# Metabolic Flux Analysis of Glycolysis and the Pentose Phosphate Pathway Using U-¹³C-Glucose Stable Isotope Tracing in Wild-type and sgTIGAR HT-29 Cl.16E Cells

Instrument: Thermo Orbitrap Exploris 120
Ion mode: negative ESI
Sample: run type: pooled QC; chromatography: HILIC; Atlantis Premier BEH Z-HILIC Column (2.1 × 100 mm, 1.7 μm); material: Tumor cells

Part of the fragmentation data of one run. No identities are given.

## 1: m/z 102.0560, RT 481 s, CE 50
strong (>30%): 61.9883
medium (5-30%): 63.3057 81.1827 102.0563

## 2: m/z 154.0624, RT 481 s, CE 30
strong (>30%): 87.5169 91.4002 112.0519 154.0628

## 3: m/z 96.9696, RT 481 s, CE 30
strong (>30%): 78.9591 96.9696
medium (5-30%): 69.9805

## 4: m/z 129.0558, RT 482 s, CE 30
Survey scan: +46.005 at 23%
strong (>30%): 58.9074 129.0566

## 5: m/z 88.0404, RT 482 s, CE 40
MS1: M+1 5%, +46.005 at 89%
strong (>30%): 88.0404
weak (<5%): 50.7418 65.4411

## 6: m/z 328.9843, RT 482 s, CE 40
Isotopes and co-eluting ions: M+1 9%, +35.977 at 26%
strong (>30%): 59.0138 141.0171 202.0788 203.0872 246.9807
medium (5-30%): 162.9830 201.0713
weak (<5%): 63.9671 75.9512 179.8483

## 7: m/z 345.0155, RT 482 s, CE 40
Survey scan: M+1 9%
strong (>30%): 59.0139 141.0172 202.0788 203.0878
medium (5-30%): 70.0584 201.0717 246.9825
weak (<5%): 99.0068 150.9246 268.2126

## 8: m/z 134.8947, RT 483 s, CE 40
strong (>30%): 134.8948
medium (5-30%): 66.0099 93.0208 99.9257 108.0316
weak (<5%): 92.0256

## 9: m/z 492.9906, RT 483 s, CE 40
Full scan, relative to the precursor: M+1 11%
strong (>30%): 141.0169 202.0788 203.0869 328.9837
medium (5-30%): 59.0139 201.0723 246.9820
weak (<5%): 51.9385 280.9764

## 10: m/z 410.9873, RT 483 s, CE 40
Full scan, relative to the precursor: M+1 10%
strong (>30%): 59.0139 141.0171 202.0788 203.0869 246.9816
medium (5-30%): 182.9889 201.0718 328.9856
weak (<5%): 64.9964 120.0802 159.9481 207.7699 305.2615

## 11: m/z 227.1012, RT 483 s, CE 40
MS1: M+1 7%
strong (>30%): 145.0984 202.0788 203.0872
medium (5-30%): 201.0716
weak (<5%): 211.2432

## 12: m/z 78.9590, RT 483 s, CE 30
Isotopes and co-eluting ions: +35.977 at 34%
strong (>30%): 78.9591
medium (5-30%): 54.6619 59.2135

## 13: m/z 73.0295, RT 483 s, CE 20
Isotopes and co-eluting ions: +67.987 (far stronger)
strong (>30%): 50.3948 52.9233 53.3109 56.6134 60.7693 65.2426

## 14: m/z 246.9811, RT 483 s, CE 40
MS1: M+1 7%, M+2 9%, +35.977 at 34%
strong (>30%): 59.0140 141.0171 202.0788 203.0876
medium (5-30%): 201.0725 246.9811
weak (<5%): 155.0514

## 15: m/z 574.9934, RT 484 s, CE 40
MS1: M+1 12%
strong (>30%): 202.0788 203.0864 246.9811 328.9849
medium (5-30%): 59.0140 69.9045 92.8703 141.0167 201.0718 208.2555 517.7310
weak (<5%): 67.0790 188.9656 532.5589

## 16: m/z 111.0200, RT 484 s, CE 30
strong (>30%): 111.0203
medium (5-30%): 68.0259

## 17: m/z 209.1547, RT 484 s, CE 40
strong (>30%): 202.0788 203.0870 209.1550
medium (5-30%): 117.2165 121.0295 154.7353 201.0714
weak (<5%): 67.3796 72.1249 90.5905 109.4929 114.3196 166.1587 181.0857

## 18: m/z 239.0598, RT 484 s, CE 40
strong (>30%): 202.0788 203.0867 223.0282
medium (5-30%): 74.9905 91.0221 201.0711
weak (<5%): 116.9283 121.8740 193.1795 215.1979 223.0030

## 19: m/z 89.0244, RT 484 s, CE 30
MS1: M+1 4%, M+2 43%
strong (>30%): 89.0244
weak (<5%): 64.7435

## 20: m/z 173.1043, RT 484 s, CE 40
strong (>30%): 154.9475
medium (5-30%): 131.0830
weak (<5%): 76.9704

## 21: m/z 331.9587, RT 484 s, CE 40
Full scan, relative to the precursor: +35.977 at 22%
strong (>30%): 61.9884 201.0716 202.0788 203.0869
medium (5-30%): 143.9916 249.9562
weak (<5%): 202.9800

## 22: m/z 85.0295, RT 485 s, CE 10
strong (>30%): 84.9907 85.0043
medium (5-30%): 85.0296
weak (<5%): 83.9189

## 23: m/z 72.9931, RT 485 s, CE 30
strong (>30%): 72.9931
medium (5-30%): 51.5521

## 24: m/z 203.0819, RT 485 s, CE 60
strong (>30%): 59.0139 201.0716
medium (5-30%): 54.9190 61.9884 70.0951 145.0989

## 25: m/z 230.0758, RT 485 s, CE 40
strong (>30%): 61.9884 202.0788 203.0868
medium (5-30%): 201.0717
weak (<5%): 60.0390 92.9218 112.0114 228.2126

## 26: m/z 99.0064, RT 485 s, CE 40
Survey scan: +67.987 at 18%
strong (>30%): 59.0139
medium (5-30%): 99.0082

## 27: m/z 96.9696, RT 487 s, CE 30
strong (>30%): 78.9591 96.9698
medium (5-30%): 52.9801

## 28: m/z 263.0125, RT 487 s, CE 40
strong (>30%): 59.0139 201.0712 202.0788 203.0871
medium (5-30%): 141.0166
weak (<5%): 219.0806

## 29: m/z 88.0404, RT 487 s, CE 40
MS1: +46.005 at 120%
strong (>30%): 88.0404
weak (<5%): 63.2544

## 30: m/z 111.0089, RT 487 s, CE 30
strong (>30%): 111.0203
medium (5-30%): 111.0002 111.0104 111.0302

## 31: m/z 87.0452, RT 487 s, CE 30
strong (>30%): 87.0454
medium (5-30%): 65.4782 80.3449

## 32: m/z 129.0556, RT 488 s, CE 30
strong (>30%): 55.0599 129.0553

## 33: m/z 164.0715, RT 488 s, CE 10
strong (>30%): 147.0455 164.0714
medium (5-30%): 78.9187

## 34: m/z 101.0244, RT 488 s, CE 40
strong (>30%): 59.0141 101.0245

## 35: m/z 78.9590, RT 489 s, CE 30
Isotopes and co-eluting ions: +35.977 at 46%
strong (>30%): 78.9187 78.9590
medium (5-30%): 79.0176

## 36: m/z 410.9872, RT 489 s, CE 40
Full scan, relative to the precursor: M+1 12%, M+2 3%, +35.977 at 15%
strong (>30%): 59.0139 141.0169 202.0788 203.0870 246.9811
medium (5-30%): 201.0714 328.9839

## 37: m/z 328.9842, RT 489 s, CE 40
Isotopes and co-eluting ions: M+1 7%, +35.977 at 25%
strong (>30%): 59.0139 141.0172 201.0719 202.0788 203.0874 246.9807
medium (5-30%): 162.9827
weak (<5%): 73.9994 141.9037

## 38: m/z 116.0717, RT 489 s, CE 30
strong (>30%): 116.0718
medium (5-30%): 99.9260

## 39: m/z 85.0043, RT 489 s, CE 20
strong (>30%): 70.7150

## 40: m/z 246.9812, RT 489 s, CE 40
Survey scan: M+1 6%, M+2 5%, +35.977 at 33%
strong (>30%): 59.0138 141.0169 202.0788 203.0870
medium (5-30%): 201.0718
weak (<5%): 209.2019
